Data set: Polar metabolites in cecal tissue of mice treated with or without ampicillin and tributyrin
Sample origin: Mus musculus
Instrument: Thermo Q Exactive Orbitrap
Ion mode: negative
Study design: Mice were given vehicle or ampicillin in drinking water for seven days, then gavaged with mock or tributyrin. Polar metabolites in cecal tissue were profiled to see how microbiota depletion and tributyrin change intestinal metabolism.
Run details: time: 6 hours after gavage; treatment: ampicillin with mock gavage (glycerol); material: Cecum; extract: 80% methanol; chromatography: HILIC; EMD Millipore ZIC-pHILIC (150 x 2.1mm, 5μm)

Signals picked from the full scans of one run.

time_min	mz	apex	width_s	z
2.09	381.232	9.2e4	14	-
2.09	363.221	7.5e4	7	-
2.09	395.244	6.8e4	9	-
2.10	661.505	3.6e5	12	1
2.10	510.334	3.6e5	14	-
2.10	529.463	3.6e5	14	-
2.10	848.446	2.4e5	7	-
2.10	569.171	2.0e5	14	-
2.10	495.278	1.8e5	16	-
2.10	597.271	1.8e5	7	-
2.10	582.510	1.8e5	9	-
2.10	671.418	1.7e5	12	-
2.10	669.477	1.7e5	7	-
2.10	472.346	1.7e5	9	-
2.10	582.348	1.5e5	9	-
2.10	581.369	1.4e5	10	-
2.10	696.307	1.1e5	7	-
2.12	347.023	3.3e5	10	-
2.12	431.338	2.9e5	14	-
2.12	79.957	2.8e5	12	-
2.12	337.184	2.7e5	12	-
2.12	418.317	2.1e5	16	-
2.12	209.085	1.9e5	9	-
2.12	277.184	1.6e5	7	-
2.12	79.956	1.6e5	12	-
2.12	408.221	1.3e5	7	-
2.12	291.200	1.1e5	9	-
2.12	417.210	9.8e4	16	-
2.12	349.205	9.7e4	11	-
2.13	754.539	3.7e5	10	-
2.13	497.294	3.2e5	10	-
2.13	493.299	3.0e5	18	-
2.13	499.364	2.8e5	9	-
2.13	767.486	2.8e5	18	-
2.13	474.363	2.8e5	9	-
2.13	505.299	2.6e5	18	-
2.13	511.274	2.6e5	10	-
2.13	497.331	2.2e5	7	-
2.13	513.289	2.1e5	7	-
2.13	536.504	2.0e5	7	-
2.13	683.496	1.9e5	9	-
2.13	471.333	1.9e5	10	-
2.13	573.332	1.8e5	5	-
2.13	787.548	1.8e5	9	-
2.13	682.409	1.7e5	7	-
2.13	485.279	1.6e5	14	-
2.13	529.304	1.5e5	12	-
2.13	535.364	1.3e5	5	-
2.13	562.356	1.3e5	11	-
2.13	668.394	1.2e5	7	-
2.13	614.336	9.9e4	7	-
2.13	463.112	9.8e4	11	-
2.15	131.036	3.6e5	9	-
2.15	309.280	3.6e5	14	-
2.15	133.052	3.4e5	12	-
2.15	390.268	3.3e5	12	-
2.15	281.143	3.3e5	9	-
2.15	130.041	3.1e5	5	-
2.15	108.020	2.9e5	7	-
2.15	281.121	2.8e5	7	-
2.15	159.068	2.7e5	7	-
2.15	413.197	2.5e5	10	1
2.15	148.052	2.4e5	21	-
2.15	117.929	2.2e5	9	-
2.15	371.280	2.1e5	9	-
2.15	59.014	2.1e5	9	-
2.15	122.036	2.0e5	7	-
2.15	105.046	1.9e5	22	-
2.15	303.200	1.8e5	9	-
2.15	360.221	1.4e5	10	-
2.15	429.195	1.4e5	9	-
2.15	197.027	1.3e5	11	-
2.15	67.176	1.2e5	10	-
2.15	339.327	1.2e5	14	-
2.15	149.994	9.9e4	282	-
2.15	367.358	9.8e4	9	-
2.15	60.978	9.8e4	9	-
2.15	297.280	8.7e4	9	-
2.16	654.486	3.3e5	12	-
2.16	534.283	2.9e5	9	-
2.16	635.525	2.5e5	10	-
2.16	669.605	2.4e5	9	-
2.16	678.486	2.2e5	10	-
2.16	519.281	1.9e5	10	-
2.16	729.529	1.8e5	19	-
2.16	538.321	1.7e5	7	-
2.16	446.150	1.0e5	10	-
2.18	241.057	2.9e5	14	-
2.18	389.291	2.9e5	16	-
2.18	251.096	2.7e5	9	-
2.18	357.301	2.7e5	10	-
2.18	244.101	2.3e5	7	-
2.18	356.263	2.3e5	9	-
2.18	249.153	2.1e5	9	-
2.18	171.103	2.1e5	10	-
2.18	341.179	1.8e5	12	-
2.18	297.047	1.7e5	10	-
2.18	269.131	1.6e5	7	-
2.18	133.066	1.5e5	7	-
2.18	205.160	1.5e5	10	-
2.18	325.238	1.4e5	7	-
2.18	91.040	1.0e5	16	-
2.18	76.659	8.6e4	10	-
2.18	361.260	8.2e4	9	-
2.18	415.270	7.5e4	9	-
2.18	114.935	7.2e4	10	-
2.18	572.373	3.7e5	10	-
2.18	559.473	3.7e5	10	1
2.18	556.304	3.5e5	9	-
2.18	591.261	3.5e5	12	1
2.18	778.539	3.3e5	7	-
2.18	557.457	2.9e5	10	-
2.18	546.321	2.8e5	7	-
2.18	603.390	2.6e5	7	-
2.18	447.296	2.5e5	16	-
2.18	544.341	2.3e5	10	-
2.18	768.493	2.0e5	7	-
2.18	627.556	1.7e5	7	-
2.18	697.432	1.6e5	10	-
2.21	367.242	3.3e5	9	-
2.21	267.233	3.2e5	12	-
2.21	314.216	2.8e5	7	-
2.21	277.144	2.6e5	10	-
2.21	431.184	1.8e5	11	-
2.21	251.202	1.6e5	12	-
2.21	401.291	1.5e5	16	-
2.21	267.106	1.2e5	7	-
2.21	275.143	1.2e5	7	-
2.21	310.283	1.2e5	7	-
2.21	283.420	7.5e4	12	-
2.21	520.305	3.7e5	9	-
2.21	836.581	2.9e5	18	-
2.21	554.290	2.9e5	9	-
2.21	560.336	2.9e5	10	-
2.21	706.482	2.8e5	11	-
2.21	765.558	2.8e5	9	-
2.21	841.542	2.4e5	18	-
2.21	808.550	2.3e5	16	-
2.21	782.568	2.2e5	7	-
2.21	599.526	2.1e5	10	-
2.21	478.347	2.1e5	12	-
2.21	450.268	2.0e5	9	-
2.21	584.498	2.0e5	9	-
2.21	849.604	1.6e5	36	-
2.21	480.273	1.5e5	9	-
2.21	502.293	1.4e5	7	-
2.24	300.200	2.0e5	7	-
2.24	239.202	1.3e5	11	-
2.24	373.296	1.2e5	14	-
2.24	211.134	1.0e5	7	-
2.24	391.271	9.8e4	19	-
2.24	734.477	2.5e5	14	-
2.24	468.242	2.1e5	11	-
2.27	293.212	3.0e5	14	-
2.27	286.185	2.2e5	9	-
2.27	235.170	1.1e5	11	-
2.27	71.014	9.7e4	63	-
2.27	225.025	8.2e4	12	-
2.27	85.004	5.5e4	7	-
2.27	73.029	3.9e4	7	-
2.27	838.597	3.7e5	14	-
2.27	686.512	2.6e5	11	-
2.27	692.466	2.5e5	11	-
2.27	796.581	2.3e5	9	-
2.27	874.558	2.2e5	20	-
2.27	571.494	1.5e5	7	-
2.30	233.154	1.4e5	16	-
2.30	319.228	1.3e5	16	-
2.30	327.254	1.3e5	7	-
2.30	814.597	3.2e5	21	-
2.30	698.486	2.7e5	23	-
2.30	822.529	1.7e5	25	-
2.30	645.450	1.4e5	20	-
2.33	225.186	2.0e5	12	-
2.33	223.170	1.4e5	11	-
2.33	61.008	1.2e5	28	-
2.33	241.039	9.3e4	12	-
2.33	277.181	8.1e4	7	-
2.33	294.216	5.5e4	11	-
2.33	816.576	3.5e5	27	-
2.33	757.558	1.7e5	20	-
2.33	816.612	1.6e5	20	-
2.33	466.227	1.4e5	7	-
2.33	689.496	8.1e4	11	-
2.36	136.052	3.7e5	9	-
2.36	159.068	3.5e5	7	-
2.36	122.036	3.4e5	9	-
2.36	163.062	3.4e5	12	-
2.36	124.052	3.1e5	9	-
2.36	105.046	2.9e5	11	-
2.36	108.057	2.7e5	7	-
2.36	96.057	2.6e5	7	-
2.36	198.078	2.5e5	7	-
2.36	90.010	2.5e5	7	-
2.36	95.025	2.5e5	9	-
2.36	138.067	2.1e5	9	-
2.36	149.047	2.1e5	11	-
2.36	213.089	2.0e5	7	-
2.36	173.083	2.0e5	7	-
2.36	81.046	1.9e5	7	-
2.36	144.057	1.9e5	7	-
2.36	134.072	1.7e5	7	-
2.36	93.010	1.7e5	14	-
2.36	146.072	1.6e5	9	-
2.36	162.067	1.5e5	7	-
2.36	135.068	1.5e5	5	-
2.36	135.031	1.3e5	5	-
2.36	107.038	1.3e5	7	-
2.36	146.036	1.1e5	7	-
2.36	121.041	1.1e5	11	-
2.36	241.181	1.1e5	9	-
2.36	213.186	1.0e5	12	-
2.36	117.021	1.0e5	5	-
2.36	94.005	1.0e5	11	-
2.36	211.046	9.6e4	11	-
2.36	160.063	9.5e4	7	-
2.36	173.047	9.3e4	9	-
2.36	119.061	9.0e4	7	-
2.36	152.047	8.8e4	7	-
2.36	297.147	8.7e4	7	-
2.36	119.025	6.7e4	11	-
2.36	243.196	5.7e4	9	-
2.36	123.020	5.0e4	32	-
2.36	164.083	4.7e4	5	-
2.36	100.041	4.4e4	32	-
2.36	848.544	2.4e5	27	1
2.36	815.600	1.8e5	14	-
2.36	696.469	1.2e5	16	-
2.36	808.587	1.2e5	14	-
2.36	875.562	6.8e4	14	-
2.39	193.090	3.5e5	9	-
2.39	257.176	2.0e5	11	-
2.39	239.165	1.4e5	11	-
2.39	179.071	6.9e4	13	-
2.39	299.201	5.9e4	11	-
2.39	221.155	5.4e4	12	-
2.39	309.207	5.3e4	18	-
2.39	127.040	3.5e4	18	-
2.39	790.597	2.9e5	20	1
2.39	798.528	2.8e5	16	-
2.39	511.304	2.5e5	14	1
2.39	531.273	2.5e5	13	1
2.39	674.484	1.2e5	23	-
2.39	472.336	7.1e4	13	-
2.39	758.535	6.6e4	7	-
2.39	815.528	6.4e4	9	-
2.39	823.532	5.5e4	16	-
2.42	99.045	1.1e5	20	-
2.42	258.153	7.4e4	11	-
2.42	226.181	5.9e4	13	-
2.42	197.155	5.9e4	13	-
2.42	270.208	3.4e4	9	-
2.42	699.492	3.2e5	25	1
2.42	871.571	1.9e5	13	-
2.42	758.569	1.7e5	22	1
2.42	762.566	1.1e5	9	-
2.42	752.523	9.2e4	9	-
2.42	533.289	7.4e4	9	-
2.42	529.447	6.4e4	9	-
2.45	68.014	3.3e5	31	-
2.45	69.009	1.7e5	7	-
2.45	195.139	1.3e5	11	-
2.45	61.008	1.2e5	7	-
2.45	114.936	5.4e4	5	-
2.45	113.061	5.2e4	16	-
2.45	778.554	3.8e5	13	-
2.45	471.332	2.1e5	18	-
2.45	669.451	1.1e5	25	-
2.45	592.866	1.1e5	13	-
2.45	823.579	9.2e4	14	-
2.45	726.512	8.4e4	9	-
2.45	732.564	8.3e4	23	-
2.45	501.416	7.5e4	9	-
2.45	730.570	6.1e4	14	-
2.45	527.359	3.7e4	11	-
2.45	560.336	3.7e4	11	-
2.48	215.165	8.7e4	11	-
2.48	249.149	7.6e4	13	-
2.48	273.134	5.6e4	22	-
2.48	279.196	3.5e4	9	-
2.48	524.278	8.9e4	13	-
2.48	593.873	7.7e4	9	-
2.48	760.553	5.9e4	13	-
2.48	731.544	4.7e4	11	-
2.48	579.356	4.7e4	11	-
2.48	870.519	4.2e4	7	-
2.51	213.150	1.5e5	13	1
2.51	244.137	1.4e5	9	-
2.51	60.977	1.1e5	20	-
2.51	272.231	6.1e4	11	-
2.51	193.123	5.0e4	9	-
2.51	190.073	3.4e4	18	-
2.51	871.533	3.1e5	16	1
2.51	840.574	2.1e5	20	1
2.51	592.364	1.4e5	18	-
2.51	607.386	8.7e4	18	-
2.51	872.572	8.2e4	9	-
2.51	730.478	7.2e4	11	-
2.51	455.265	4.3e4	9	-
2.54	102.056	2.4e5	16	-
2.54	256.101	1.2e5	11	1
2.54	207.070	4.9e4	7	-
2.54	189.078	3.9e4	22	-
2.54	247.135	3.3e4	11	-
2.54	847.534	2.8e5	16	-
2.54	593.370	2.6e5	18	-
2.54	495.278	1.5e5	14	-
2.54	869.517	1.2e5	11	-
2.54	515.304	8.8e4	14	-
2.54	476.278	8.8e4	15	-
2.54	580.364	5.4e4	11	-
2.54	480.310	3.3e4	9	-
2.57	387.025	6.1e4	15	-
2.57	288.127	4.4e4	11	-
2.57	842.590	1.3e5	27	-
2.57	797.518	4.1e4	7	-
2.60	253.144	2.5e5	11	1
2.60	313.238	1.2e5	20	1
2.60	249.032	6.8e4	9	-
2.60	236.078	5.1e4	9	-
2.60	209.155	4.6e4	11	-
2.60	298.148	3.6e4	13	-
2.60	117.929	3.5e4	27	-
2.60	806.499	2.3e5	22	-
2.60	694.430	1.8e5	20	1
2.60	805.490	1.5e5	13	-
2.60	855.658	1.4e5	23	-
2.60	648.425	1.4e5	20	-
2.60	744.519	9.2e4	16	-
2.60	872.599	6.6e4	14	-
2.60	617.406	5.9e4	22	1
2.60	525.140	5.8e4	11	-
2.60	623.380	5.7e4	14	-
2.60	536.305	3.9e4	9	-
2.60	478.294	3.6e4	11	-
2.63	349.002	2.9e5	13	1
2.63	173.118	1.7e5	9	1
2.63	169.123	1.2e5	14	-
2.63	315.254	7.3e4	18	-
2.63	215.129	5.1e4	16	-
2.63	191.057	4.7e4	25	-
2.63	211.134	4.4e4	22	-
2.63	158.047	3.7e4	13	-
2.63	146.036	3.6e4	25	-
2.63	782.499	1.4e5	22	1
2.63	726.457	8.9e4	14	-
2.63	871.655	6.2e4	16	1
2.63	843.596	5.9e4	11	-
2.63	830.493	5.5e4	7	-
2.63	623.411	4.4e4	11	-
2.63	850.522	3.8e4	14	-
2.66	199.043	1.4e5	9	-
2.66	152.035	8.4e4	11	-
2.66	202.054	7.1e4	9	-
2.66	383.244	6.8e4	20	-
2.66	240.994	6.5e4	11	-
2.66	93.009	6.4e4	7	-
2.66	128.072	3.8e4	31	-
2.66	315.197	3.6e4	16	-
2.66	758.498	2.6e5	22	1
2.66	773.582	1.9e5	16	-
2.66	637.396	1.6e5	18	-
2.66	815.562	1.0e5	29	-
2.66	821.518	8.7e4	18	-
2.66	819.502	8.0e4	7	-
2.66	845.516	6.8e4	16	-
2.66	839.601	5.0e4	7	-
2.66	552.300	4.8e4	14	-
2.66	732.491	4.6e4	11	-
2.66	507.369	3.6e4	7	-
2.69	187.134	1.1e5	9	-
2.69	135.045	8.6e4	11	-
2.69	260.107	6.2e4	11	-
2.69	243.196	3.9e4	11	-
2.69	494.258	1.8e5	14	-
2.69	675.485	6.2e4	13	-
2.69	801.613	5.6e4	14	-
2.69	727.459	4.5e4	7	-
2.69	695.565	3.4e4	7	-
2.72	221.082	2.9e5	9	1
2.72	150.031	4.4e4	27	-
2.72	575.359	1.6e5	14	1
2.72	642.487	1.2e5	13	1
2.72	487.327	9.8e4	16	-
2.72	614.455	6.5e4	9	-
2.72	460.289	3.8e4	11	-
2.75	274.124	1.7e5	11	1
2.75	155.108	1.5e5	13	-
2.75	144.045	1.2e5	9	-
2.75	144.992	1.2e5	9	-
2.75	136.017	8.0e4	9	-
2.75	338.197	5.2e4	29	-
2.75	284.132	4.6e4	9	-
2.75	137.941	3.9e4	31	-
2.75	235.121	3.3e4	14	-
2.75	746.554	3.0e5	13	-
2.75	761.546	2.2e5	13	-
2.75	687.544	1.8e5	14	1
2.75	733.549	1.2e5	13	-
2.75	499.201	9.8e4	9	-
